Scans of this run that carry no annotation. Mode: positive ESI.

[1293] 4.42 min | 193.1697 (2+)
70.065=3
72.081=2
108.081=5
122.096=7
148.112=9
150.128=100
152.143=90
193.170=31

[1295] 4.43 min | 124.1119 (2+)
79.054=7
81.070=11
82.053=6
82.065=4
83.024=5
83.056=11
83.060=33
96.081=12
122.096=4
124.112=100

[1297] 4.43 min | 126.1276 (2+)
55.055=3
56.050=6
72.081=5
81.070=3
82.065=3
84.081=4
97.089=4
98.096=3
109.076=2
126.128=100

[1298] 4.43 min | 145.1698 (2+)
57.070=3
58.065=60
62.929=13
72.081=7
89.060=4
100.112=100
103.955=4
121.966=88
128.143=6
145.170=20

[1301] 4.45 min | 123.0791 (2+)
82.053=100
123.080=17

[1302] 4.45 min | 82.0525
54.034=25
55.038=82
67.029=12
82.053=100

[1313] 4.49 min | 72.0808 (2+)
55.042=1
55.055=1
57.058=1
72.081=100

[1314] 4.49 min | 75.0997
57.034=1
75.100=100

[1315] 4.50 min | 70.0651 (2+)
53.039=1
55.042=4
68.050=6
70.065=100

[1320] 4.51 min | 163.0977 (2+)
54.034=100
55.055=12
57.070=28
81.045=64
82.053=5
89.060=24
101.096=5
122.071=55
140.082=5
163.098=24

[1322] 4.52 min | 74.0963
74.096=100

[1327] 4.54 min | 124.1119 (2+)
81.070=12
82.052=22
83.024=23
83.056=37
83.060=100
124.112=95

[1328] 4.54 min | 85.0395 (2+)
67.054=1
68.050=1
85.040=100

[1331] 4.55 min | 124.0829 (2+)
79.054=21
81.070=47
83.056=47
83.060=100
95.073=19
96.081=21

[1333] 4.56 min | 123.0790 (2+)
82.053=100
123.080=25

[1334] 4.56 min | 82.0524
54.034=21
55.038=80
63.930=8
82.053=100

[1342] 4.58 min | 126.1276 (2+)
55.055=3
56.050=6
70.065=3
72.081=4
81.070=3
82.065=3
84.081=5
97.089=5
98.096=4
126.128=100

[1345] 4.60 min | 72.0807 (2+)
55.055=1
72.081=100

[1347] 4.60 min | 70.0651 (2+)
53.039=1
55.042=4
68.050=6
70.065=100

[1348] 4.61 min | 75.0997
58.029=1
75.100=100

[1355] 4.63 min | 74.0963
74.096=100

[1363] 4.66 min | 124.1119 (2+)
68.050=6
73.815=6
79.054=7
81.070=14
82.052=6
83.024=10
83.056=22
83.060=46
96.081=9
124.112=100

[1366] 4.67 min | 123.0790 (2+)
82.053=100
123.080=8

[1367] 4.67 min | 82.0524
53.043=10
54.034=44
55.038=97
67.029=15
82.053=100

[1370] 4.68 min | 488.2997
74.096=100

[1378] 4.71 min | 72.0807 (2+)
55.042=1
55.055=1
72.081=100

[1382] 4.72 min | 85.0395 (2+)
85.040=100
85.076=2

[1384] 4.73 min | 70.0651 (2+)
53.039=1
55.042=5
68.050=6
70.065=100

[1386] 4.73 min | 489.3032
74.096=100
75.100=16

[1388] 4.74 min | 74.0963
74.096=100

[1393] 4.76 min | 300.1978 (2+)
57.070=24
85.065=26
123.117=46
143.094=100
159.065=20
193.138=24
202.107=40
216.123=62
245.149=29
250.154=28

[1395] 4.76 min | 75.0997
58.029=1
75.100=100

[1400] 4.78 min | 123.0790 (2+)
82.053=100
123.080=16

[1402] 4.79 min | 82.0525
54.034=58
55.037=66
67.029=12
82.052=100

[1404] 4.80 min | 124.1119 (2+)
79.054=9
81.070=13
83.024=3
83.060=9
91.623=4
94.065=7
96.081=9
107.085=3
122.097=5
124.112=100

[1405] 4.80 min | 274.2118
74.096=100

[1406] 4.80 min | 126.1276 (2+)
56.050=6
70.065=3
72.081=5
81.070=3
84.081=5
85.040=3
97.089=4
98.096=5
109.076=3
126.128=100

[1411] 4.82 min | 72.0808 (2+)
55.042=1
55.055=1
57.058=1
72.081=100

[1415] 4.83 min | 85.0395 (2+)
67.054=1
68.050=1
85.040=100

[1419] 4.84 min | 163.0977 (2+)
54.034=100
55.055=7
57.070=24
81.045=68
89.060=19
107.070=4
122.071=56
123.079=4
140.082=6
163.098=27

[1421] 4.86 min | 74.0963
74.096=100

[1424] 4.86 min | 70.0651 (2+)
53.039=1
55.042=4
68.050=6
70.065=100

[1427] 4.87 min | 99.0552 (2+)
55.018=9
56.050=12
57.045=18
57.053=5
58.029=34
70.065=6
71.069=11
72.044=19
82.048=11
99.055=100

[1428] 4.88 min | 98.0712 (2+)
54.034=18
55.055=8
56.050=31
57.045=24
69.057=7
70.065=51
79.054=8
81.045=68
81.070=13
98.071=100

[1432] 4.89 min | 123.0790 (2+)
81.070=2
82.053=100
123.080=20

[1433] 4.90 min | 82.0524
54.034=53
55.037=69
59.052=10
67.029=13
82.052=100

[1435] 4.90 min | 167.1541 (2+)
70.065=14
72.081=17
96.081=40
98.096=12
112.112=7
122.096=62
124.112=43
125.082=100
150.128=54
167.154=88

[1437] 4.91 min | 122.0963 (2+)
54.034=1
79.054=1
81.045=1
81.070=1
94.065=1
105.070=1
107.073=2
122.096=100

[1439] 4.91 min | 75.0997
75.055=1
75.100=100

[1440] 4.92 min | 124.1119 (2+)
79.054=9
81.070=10
82.052=4
83.024=7
83.056=9
83.060=29
95.073=4
96.081=10
109.101=7
124.112=100

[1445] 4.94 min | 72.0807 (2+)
55.055=1
72.081=100

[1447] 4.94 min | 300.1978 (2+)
62.060=19
81.070=15
102.091=100
123.117=58
159.065=16
193.138=52
202.107=44
216.123=44
302.195=18
324.216=10

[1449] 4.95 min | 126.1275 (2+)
55.055=3
56.050=6
70.065=2
72.081=5
81.070=4
82.065=2
84.081=5
97.089=4
98.096=4
126.128=100

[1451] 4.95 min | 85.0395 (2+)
85.040=100
85.076=1

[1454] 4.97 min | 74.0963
74.096=100

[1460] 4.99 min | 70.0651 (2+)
53.039=1
55.042=4
68.050=6
70.065=100

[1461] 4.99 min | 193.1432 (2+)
57.034=3
59.049=29
70.065=2
72.081=2
108.081=5
122.096=8
148.112=10
150.128=100
152.143=93

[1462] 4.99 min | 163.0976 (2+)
54.034=100
55.055=6
57.070=15
81.045=74
82.052=4
89.060=15
122.071=56
123.079=5
140.082=5
163.098=29

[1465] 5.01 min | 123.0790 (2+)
82.053=100
123.080=22

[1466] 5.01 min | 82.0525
54.034=32
55.038=59
67.029=21
82.052=100

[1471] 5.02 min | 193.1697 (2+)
59.049=20
70.065=2
72.081=2
108.081=5
122.096=8
148.112=9
150.128=100
152.143=89
193.170=32

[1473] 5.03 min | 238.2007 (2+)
59.049=100
60.053=34
72.081=12
100.039=13
103.075=12
104.079=11
124.112=9
125.107=8
150.128=8
167.154=27

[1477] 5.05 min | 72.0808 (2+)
55.042=1
55.055=3
57.058=1
72.081=100

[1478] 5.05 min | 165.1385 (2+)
83.024=7
96.081=2
110.096=2
120.081=16
122.096=7
124.087=3
124.112=5
148.112=10
150.115=3
165.139=100

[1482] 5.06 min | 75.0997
75.100=100

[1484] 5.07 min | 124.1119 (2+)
81.070=12
82.053=22
83.024=19
83.056=35
83.060=100
124.112=63

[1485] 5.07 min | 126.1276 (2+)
55.055=3
56.050=6
70.065=3
72.081=5
81.070=3
84.081=4
97.089=4
98.096=4
109.076=3
126.128=100

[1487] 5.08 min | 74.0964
74.096=100

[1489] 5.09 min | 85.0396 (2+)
68.050=1
85.040=100

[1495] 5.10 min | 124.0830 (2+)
79.054=18
81.070=81
82.052=21
83.024=22
83.056=56
83.060=100
95.073=18
96.081=44
107.086=14

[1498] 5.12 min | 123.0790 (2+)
82.053=100
123.080=16

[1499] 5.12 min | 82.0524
52.907=7
54.034=18
55.037=66
56.926=8
61.952=8
71.041=9
71.984=9
82.053=100

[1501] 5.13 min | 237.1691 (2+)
57.034=5
59.049=100
103.075=10
117.091=3

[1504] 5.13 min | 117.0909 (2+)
58.065=3
59.049=100
72.081=4
73.084=6
100.112=4

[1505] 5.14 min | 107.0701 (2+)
66.034=100
79.054=5
89.060=14
91.054=10
105.070=5
109.065=3
119.060=3

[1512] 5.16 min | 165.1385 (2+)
59.049=2
83.024=2
96.081=2
110.096=2
120.081=16
122.096=8
124.112=5
148.112=10
150.115=3
165.139=100

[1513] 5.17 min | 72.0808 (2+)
55.055=1
57.058=1
72.081=100

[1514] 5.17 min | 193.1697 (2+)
57.034=3
59.049=41
70.065=2
108.081=5
122.096=7
148.112=7
150.128=100
152.143=87
193.170=25

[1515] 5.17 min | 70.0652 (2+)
53.039=1
55.042=4
68.050=5
70.065=100

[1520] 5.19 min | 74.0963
74.096=100

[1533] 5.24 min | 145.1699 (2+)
58.065=58
62.929=4
72.081=6
86.060=4
100.112=100
121.966=23
128.143=3
145.170=19

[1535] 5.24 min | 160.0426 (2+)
72.081=2
87.026=5
114.037=100
142.032=4
160.043=53

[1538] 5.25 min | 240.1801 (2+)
72.081=7
89.060=100
90.063=18
133.086=35
134.089=7
136.052=10
159.035=7
176.029=9
186.058=18
195.123=21

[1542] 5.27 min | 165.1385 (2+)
69.034=19
83.049=7
85.028=8
111.044=5
120.081=16
122.096=9
124.112=6
129.055=4
148.112=10
165.139=100

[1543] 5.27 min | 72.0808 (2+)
55.055=3
57.058=1
72.081=100

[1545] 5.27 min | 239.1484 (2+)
72.081=3
89.060=100
127.073=5
133.086=18

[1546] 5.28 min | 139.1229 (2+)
70.065=7
84.081=4
94.065=4
96.081=13
97.076=24
98.096=18
111.092=18
122.096=10
124.099=3
139.123=100

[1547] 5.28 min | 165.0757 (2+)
69.034=68
83.049=29
85.028=27
111.044=18
120.081=100
122.096=53
124.112=33
129.055=13
148.112=58
150.115=19

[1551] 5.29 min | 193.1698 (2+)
70.065=3
72.081=3
108.081=5
122.096=9
136.112=3
148.112=11
150.128=100
152.143=94
193.170=33

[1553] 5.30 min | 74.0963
74.096=100

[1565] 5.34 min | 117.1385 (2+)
55.055=2
58.065=65
72.081=49
73.084=23
100.112=100
117.139=29

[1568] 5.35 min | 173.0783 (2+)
58.065=9
72.081=2
86.060=1
86.096=4
100.112=10
128.107=2
128.143=10
173.078=100

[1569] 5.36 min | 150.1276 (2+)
95.085=1
105.070=3
107.085=2
108.081=2
109.089=5
121.089=2
122.096=4
135.104=12
148.112=2
150.128=100

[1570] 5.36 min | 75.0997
75.055=1
75.100=100

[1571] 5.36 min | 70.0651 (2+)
53.039=1
55.042=3
68.050=5
70.065=100

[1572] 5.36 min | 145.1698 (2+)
58.065=58
62.929=14
72.081=7
86.060=4
100.112=100
101.115=2
103.955=5
121.966=94
128.143=5
145.170=19

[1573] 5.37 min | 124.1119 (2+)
79.054=6
80.049=13
81.053=39
81.070=13
95.073=5
96.081=7
97.048=10
107.085=4
122.096=4
124.112=100

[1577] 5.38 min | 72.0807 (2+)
55.055=2
57.058=1
72.081=100

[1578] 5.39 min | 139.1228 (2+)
70.065=7
84.081=4
94.065=4
96.081=13
97.076=24
98.096=19
110.084=3
111.092=18
122.096=10
139.123=100

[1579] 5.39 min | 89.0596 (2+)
55.055=6
65.137=2
71.069=19
72.044=25
72.081=100
78.512=2
80.744=2
89.060=92
101.712=3
108.544=2

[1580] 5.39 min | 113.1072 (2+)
53.039=2
56.050=5
58.065=7
68.050=3
70.065=100
72.081=9
79.054=4
81.057=3
96.081=93
113.107=69

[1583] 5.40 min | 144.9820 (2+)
58.065=58
62.929=15
72.081=7
86.060=3
100.112=97
103.955=4
121.966=100
128.143=5

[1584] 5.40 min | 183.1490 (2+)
70.065=22
72.081=13
87.092=19
96.081=12
98.096=8
122.096=11
139.123=48
140.126=8
165.139=49
183.149=100

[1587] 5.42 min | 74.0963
74.096=100

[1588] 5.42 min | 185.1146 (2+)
70.065=10
72.081=89
96.081=7
98.096=16
112.099=5
114.091=22
141.139=34
142.123=11
168.138=9
185.115=100

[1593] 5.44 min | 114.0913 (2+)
58.065=2
69.070=4
70.065=9
72.081=13
79.054=5
86.060=2
86.096=2
96.081=5
97.065=2
114.091=100

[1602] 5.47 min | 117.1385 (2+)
55.055=2
58.065=65
72.081=49
73.084=29
100.112=100
117.139=28

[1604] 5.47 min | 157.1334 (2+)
58.065=9
70.065=21
72.081=41
86.096=23
88.076=7
96.081=15
100.112=9
113.107=100
114.091=5
157.134=29

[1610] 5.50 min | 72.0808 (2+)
55.055=2
57.058=1
72.081=100

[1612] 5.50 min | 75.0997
75.100=100

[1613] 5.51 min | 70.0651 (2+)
53.039=1
55.042=4
68.050=6
70.065=100

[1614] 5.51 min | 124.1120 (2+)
79.054=7
80.049=5
81.053=15
81.070=13
82.065=4
83.060=5
95.073=5
96.081=8
122.096=5
124.112=100

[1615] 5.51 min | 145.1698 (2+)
58.065=50
62.929=16
72.081=7
100.112=82
103.955=4
121.966=100
128.143=4
145.170=17

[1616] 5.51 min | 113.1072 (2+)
56.050=5
58.065=7
70.065=100
72.081=9
79.054=4
81.057=4
96.081=90
113.107=66

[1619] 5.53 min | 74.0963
74.096=100

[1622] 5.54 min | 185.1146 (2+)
70.065=14
72.081=95
96.081=8
98.096=19
114.091=22
140.107=7
141.139=53
142.123=12
168.138=11
185.115=100

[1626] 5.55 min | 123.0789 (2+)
78.034=8
80.049=100
82.053=26
96.044=23
106.029=9

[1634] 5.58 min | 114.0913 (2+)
58.065=4
69.070=4
70.065=15
72.081=23
79.054=5
86.060=5
86.096=4
96.081=6
97.084=3
114.091=100

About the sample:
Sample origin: Mus musculus
Acquired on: Thermo Exactive Plus Orbitrap
Run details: time: 9 h; genotype: wild type; material: bone marrow-derived macrophages; treatment: LPS; method: HILIC, positive mode; chromatography: HILIC; XBridge BEH Amide (150 x 2.1mm, 2.5um)
Dataset: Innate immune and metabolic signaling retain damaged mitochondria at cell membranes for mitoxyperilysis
